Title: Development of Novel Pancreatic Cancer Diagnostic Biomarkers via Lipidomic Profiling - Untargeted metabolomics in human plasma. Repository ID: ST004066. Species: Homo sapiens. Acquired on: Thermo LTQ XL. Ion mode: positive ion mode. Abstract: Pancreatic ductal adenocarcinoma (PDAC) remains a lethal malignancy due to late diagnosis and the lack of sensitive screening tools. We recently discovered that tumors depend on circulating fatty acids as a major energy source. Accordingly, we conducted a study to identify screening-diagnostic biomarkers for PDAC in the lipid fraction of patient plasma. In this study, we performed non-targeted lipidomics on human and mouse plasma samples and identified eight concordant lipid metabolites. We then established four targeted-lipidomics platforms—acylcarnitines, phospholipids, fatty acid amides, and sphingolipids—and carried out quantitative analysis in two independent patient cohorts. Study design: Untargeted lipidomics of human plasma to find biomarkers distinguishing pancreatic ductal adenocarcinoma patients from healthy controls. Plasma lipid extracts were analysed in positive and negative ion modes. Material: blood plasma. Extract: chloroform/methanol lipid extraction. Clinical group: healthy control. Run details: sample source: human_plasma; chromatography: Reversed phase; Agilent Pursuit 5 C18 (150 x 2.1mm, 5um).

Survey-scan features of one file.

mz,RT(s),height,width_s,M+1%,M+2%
135.101,695,3.0e5,12,-,-
158.963,708,3.2e5,5,-,-
157.079,709,6.9e5,7,-,-
522.559,727,5.7e5,9,-,-
158.963,730,3.9e5,45,-,-
157.082,731,7.9e5,186,-,-
413.264,737,4.1e5,151,-,-
100.998,744,3.1e5,45,-,-
149.023,752,4.8e5,408,-,-
157.081,761,7.4e5,21,-,-
158.963,761,3.4e5,6,-,-
135.101,762,3.4e5,66,-,-
280.161,773,2.6e5,4,-,-
122.125,793,4.9e5,79,-,-
533.524,799,2.2e6,15,33,-
135.101,807,3.0e5,7,-,-
369.350,809,3.3e5,14,-,-
157.061,816,3.0e5,5,-,-
90.976,821,2.9e5,3,-,-
157.067,823,3.1e5,5,-,-
100.998,825,2.7e5,5,-,-
280.161,826,2.8e5,4,-,-
157.082,828,7.7e5,73,-,-
205.085,834,3.7e5,197,-,-
157.079,834,7.5e5,12,-,-
90.976,834,3.5e5,12,-,-
100.998,838,3.1e5,8,-,-
438.502,841,7.4e5,23,-,-
157.061,842,3.6e5,5,-,-
157.083,844,7.0e5,6,-,-
157.079,853,7.1e5,7,-,-
369.350,858,3.3e5,11,-,-
157.083,859,7.9e5,23,-,-
157.067,859,3.8e5,23,-,-
157.079,877,8.1e5,4,-,-
157.067,892,3.7e5,14,-,-
365.302,895,3.5e5,5,-,-
226.950,897,6.9e5,203,-,-
90.976,897,4.5e5,92,-,-
157.082,899,8.4e5,95,-,-
302.143,899,7.0e5,303,-,-
157.067,899,4.2e5,23,-,-
413.265,902,5.3e5,124,-,-
301.140,905,4.2e6,303,-,-
281.171,905,2.2e6,510,-,-
115.014,905,5.3e5,420,-,-
309.202,905,5.3e5,403,-,-
391.282,920,3.2e5,19,-,-
122.125,931,3.0e5,10,-,-
666.614,937,2.7e5,7,-,-
391.282,943,2.7e5,5,-,-
369.350,946,8.1e5,45,-,-
561.555,953,4.2e5,13,-,-
671.571,960,4.1e5,60,-,-
205.085,965,3.3e5,7,-,-
149.023,972,4.2e5,58,-,-
157.067,972,3.9e5,49,-,-
157.079,982,8.0e5,7,-,-
413.264,989,4.5e5,73,-,-
157.082,989,7.9e5,41,-,-
185.092,990,1.4e6,495,-,-
158.963,990,5.7e5,201,-,-
90.976,990,4.2e5,53,-,-
205.085,990,4.1e5,31,-,-
143.045,998,9.9e5,495,-,-
100.998,998,3.8e5,184,-,-
391.283,1003,3.7e5,50,-,-
157.067,1004,4.1e5,7,-,-
467.536,1017,5.3e5,25,-,-
391.282,1017,2.9e5,4,-,-
466.532,1019,1.6e6,27,-,-
157.061,1019,3.4e5,3,-,-
149.022,1020,3.2e5,8,-,-
157.061,1027,3.2e5,11,-,-
195.035,1041,4.7e5,13,-,-
316.308,1046,5.7e5,13,-,-
158.963,1053,3.0e6,13,-,-
226.950,1054,3.7e6,12,-,-
83.046,1054,3.4e6,11,-,-
90.976,1054,2.7e6,13,-,-
294.938,1054,8.3e5,12,-,-
362.925,1054,5.7e5,11,-,-
157.083,1056,1.3e6,29,-,-
220.933,1057,9.1e5,3,-,-
152.946,1057,8.6e5,4,-,-
145.016,1063,1.3e7,9,-,-
177.043,1063,1.5e6,8,-,-
258.997,1063,1.2e6,6,-,-
274.974,1063,1.1e6,7,-,-
189.096,1064,1.6e7,8,10,14
205.074,1064,1.5e7,9,7,-
129.039,1064,4.0e6,7,-,-
161.065,1064,3.3e6,7,-,-
191.022,1064,3.0e6,6,-,-
152.946,1070,4.0e5,7,-,-
121.122,1074,2.5e7,27,-,-
121.122,1079,2.6e7,26,-,-
149.116,1094,3.2e5,33,-,-
149.116,1109,3.8e5,10,-,-
121.122,1110,2.6e7,15,-,-
62.068,1111,3.2e5,4,-,-
316.308,1112,7.8e5,35,-,-
121.122,1120,2.7e7,7,-,-
149.116,1125,3.0e5,5,-,-
149.116,1129,3.2e5,3,-,-
185.116,1135,3.9e5,13,-,-
121.122,1135,2.9e7,28,-,-
62.068,1138,3.5e5,6,-,-
149.116,1140,3.1e5,2,-,-
185.116,1146,3.3e5,29,-,-
121.122,1157,2.5e7,6,-,-
62.068,1160,3.4e5,4,-,-
121.122,1172,3.0e7,19,-,-
